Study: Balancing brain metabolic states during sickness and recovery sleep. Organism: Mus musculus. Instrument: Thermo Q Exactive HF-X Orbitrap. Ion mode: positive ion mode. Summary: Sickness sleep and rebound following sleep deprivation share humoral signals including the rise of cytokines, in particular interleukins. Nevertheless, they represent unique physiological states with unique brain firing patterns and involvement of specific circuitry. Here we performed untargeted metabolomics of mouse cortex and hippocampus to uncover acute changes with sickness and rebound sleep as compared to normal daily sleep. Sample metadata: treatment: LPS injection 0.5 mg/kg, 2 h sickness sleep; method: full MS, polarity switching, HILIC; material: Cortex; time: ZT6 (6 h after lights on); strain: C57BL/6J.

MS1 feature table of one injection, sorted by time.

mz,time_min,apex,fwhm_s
71.3237,1.54,2.6e6,19
732.6089,1.54,1.8e6,18
285.3362,1.54,1.6e6,20
104.0520,1.54,1.4e6,13
253.2524,1.54,1.3e6,13
104.0530,1.54,1.2e6,13
714.6036,1.54,1.1e6,18
440.2109,1.54,9.6e5,14
227.2004,1.54,8.7e5,17
344.2214,1.54,8.4e5,12
145.1011,1.54,8.2e5,14
780.5519,1.54,8.1e5,14
111.0803,1.54,7.9e5,27
133.1011,1.54,7.7e5,23
836.6071,1.54,6.6e5,14
267.1222,1.54,6.2e5,15
173.0961,1.54,5.7e5,6
270.2788,1.55,5.4e6,17
250.1800,1.55,4.7e6,12
297.2898,1.55,4.5e6,16
565.5660,1.55,3.8e6,16
300.2895,1.55,3.4e6,16
228.2320,1.55,3.3e6,13
95.0854,1.55,2.5e6,25
270.2426,1.55,2.5e6,12
415.2795,1.55,2.3e6,13
432.2204,1.55,1.9e6,14
265.2523,1.55,1.9e6,16
117.0698,1.55,1.9e6,13
511.5193,1.55,1.8e6,10
103.0541,1.55,1.7e6,11
254.2475,1.55,1.5e6,12
72.0431,1.55,1.5e6,17
553.5659,1.55,1.4e6,10
214.2164,1.55,1.2e6,8
226.2163,1.55,1.1e6,16
361.2731,1.55,9.6e5,21
314.2683,1.55,8.9e5,12
170.1537,1.55,8.1e5,12
121.0647,1.55,7.4e5,17
799.5350,1.55,7.4e5,12
108.3087,1.55,7.3e5,13
676.4176,1.55,7.2e5,10
142.1459,1.55,6.7e5,14
221.1170,1.55,5.5e5,23
226.1799,1.57,5.4e6,14
729.5895,1.57,4.5e6,16
244.1906,1.57,3.6e6,17
441.2072,1.57,2.8e6,18
284.3128,1.57,2.4e6,16
312.2528,1.57,1.9e6,14
276.2321,1.57,1.4e6,14
263.2366,1.57,1.4e6,13
432.2236,1.57,1.3e6,12
316.2117,1.57,1.1e6,13
432.3099,1.57,1.1e6,17
111.0440,1.57,1.0e6,19
344.3268,1.57,9.7e5,26
294.2425,1.57,8.1e5,12
147.1167,1.57,5.7e5,9
193.1223,1.57,5.5e5,17
177.0909,1.57,4.9e5,17
731.6058,1.59,3.4e6,17
243.1827,1.59,2.3e6,16
316.2843,1.59,2.2e6,17
284.3252,1.59,1.8e6,4
404.2063,1.59,1.4e6,13
242.2113,1.59,1.3e6,14
401.3412,1.59,1.1e6,13
643.6056,1.59,1.1e6,12
650.4382,1.59,1.0e6,7
212.2007,1.59,9.2e5,17
163.0752,1.59,7.8e5,26
433.3306,1.59,6.9e5,11
417.3358,1.59,6.8e5,11
545.4601,1.59,6.0e5,15
157.1223,1.59,5.0e5,20
200.2007,1.61,2.7e6,15
260.1855,1.61,2.5e6,12
285.3073,1.61,2.3e6,19
580.3601,1.61,2.2e6,15
242.2475,1.61,1.2e6,12
620.3913,1.61,1.1e6,8
193.1586,1.61,1.1e6,6
115.0541,1.61,9.7e5,14
298.2930,1.61,9.6e5,16
97.0648,1.61,9.5e5,19
606.3757,1.61,9.1e5,15
301.2928,1.61,8.7e5,15
151.1117,1.61,7.6e5,20
703.5740,1.61,6.4e5,7
163.1480,1.61,5.3e5,12
536.2107,1.61,4.1e5,10
284.2593,1.63,4.1e6,10
214.1800,1.63,3.5e6,10
502.2922,1.63,3.1e6,11
464.3132,1.63,2.2e6,13
280.2635,1.63,1.6e6,16
200.1643,1.63,1.5e6,16
292.1750,1.63,1.4e6,8
594.3756,1.63,1.3e6,13
636.3861,1.63,1.1e6,10
622.4069,1.63,9.6e5,12
95.0491,1.63,9.5e5,21
175.1479,1.63,8.9e5,11
211.1690,1.63,8.0e5,18
530.3236,1.63,7.9e5,8
233.1534,1.63,6.5e5,13
149.1172,1.63,5.9e5,11
383.3150,1.63,5.7e5,11
129.0909,1.63,4.9e5,9
230.2113,1.65,4.1e6,11
216.0687,1.65,1.5e6,11
169.0858,1.65,8.6e5,18
608.3913,1.65,8.0e5,9
231.1700,1.65,6.8e5,7
121.1011,1.65,5.5e5,21
318.1905,1.65,5.2e5,12
480.3078,1.67,2.4e6,13
198.1852,1.67,2.1e6,20
482.3234,1.67,1.7e6,12
274.2009,1.67,1.2e6,11
123.0803,1.67,1.1e6,15
284.3141,1.67,1.0e6,6
136.1120,1.67,9.4e5,9
212.1643,1.67,8.9e5,15
141.0909,1.67,8.2e5,18
428.3728,1.67,7.8e5,10
230.1749,1.67,7.8e5,12
204.0688,1.67,7.1e5,10
339.3448,1.67,6.6e5,18
131.0855,1.67,4.8e5,8
225.1119,1.67,4.8e5,17
448.3414,1.68,1.9e6,11
123.1167,1.68,1.1e6,30
165.0910,1.68,6.9e5,11
249.1484,1.68,6.0e5,16
284.3834,1.68,5.8e5,10
137.0960,1.68,4.8e5,11
156.1382,1.70,6.0e6,15
388.2535,1.70,1.1e6,4
109.0647,1.70,7.6e5,22
159.0651,1.70,5.0e5,27
568.3390,1.72,4.0e6,10
424.3414,1.72,3.1e6,10
220.1095,1.72,3.0e6,8
574.2324,1.72,1.3e6,6
260.2218,1.72,1.2e6,9
186.1488,1.72,1.2e6,13
173.1364,1.72,8.3e5,16
410.2379,1.72,6.6e5,7
213.1232,1.72,6.6e5,9
432.2797,1.72,6.5e5,10
230.1397,1.72,5.3e5,16
422.3260,1.72,4.7e5,4
169.1222,1.72,3.7e5,21
130.5872,1.72,3.3e5,6
544.3390,1.74,6.0e6,9
398.3259,1.74,5.7e6,8
122.0963,1.74,1.9e6,8
347.2211,1.74,1.9e6,10
184.0733,1.74,1.6e6,18
344.2272,1.74,1.5e6,7
155.1065,1.74,1.1e6,22
550.3860,1.74,1.0e6,9
232.1905,1.74,8.8e5,13
127.1116,1.74,6.6e5,24
546.3551,1.74,6.2e5,8
207.1014,1.74,6.2e5,16
480.3441,1.74,5.9e5,7
167.1066,1.74,5.6e5,19
489.3975,1.74,5.5e5,11
483.3266,1.74,5.3e5,7
136.0756,1.74,5.0e5,10
420.2585,1.76,4.8e6,7
256.1305,1.76,3.3e6,6
520.3393,1.76,2.7e6,8
174.1443,1.76,7.7e5,4
292.2115,1.76,7.5e5,6
360.0603,1.76,7.3e5,6
230.2476,1.76,5.8e5,4
510.3547,1.76,5.7e5,6
265.1431,1.76,4.7e5,10
73.0647,1.76,4.5e5,29
206.1749,1.78,5.9e6,10
494.3235,1.78,2.7e6,6
300.2011,1.78,2.0e6,4
371.3264,1.78,1.2e6,4
283.1751,1.78,1.2e6,4
198.1487,1.78,1.1e6,7
158.1175,1.78,1.1e6,7
108.0807,1.78,1.0e6,7
124.0830,1.78,9.0e5,7
130.1226,1.78,7.3e5,4
253.1544,1.78,7.2e5,19
273.0898,1.78,6.4e5,6
144.0807,1.78,6.1e5,7
151.0753,1.78,5.0e5,12
370.2946,1.80,4.1e6,4
239.1485,1.80,3.8e6,4
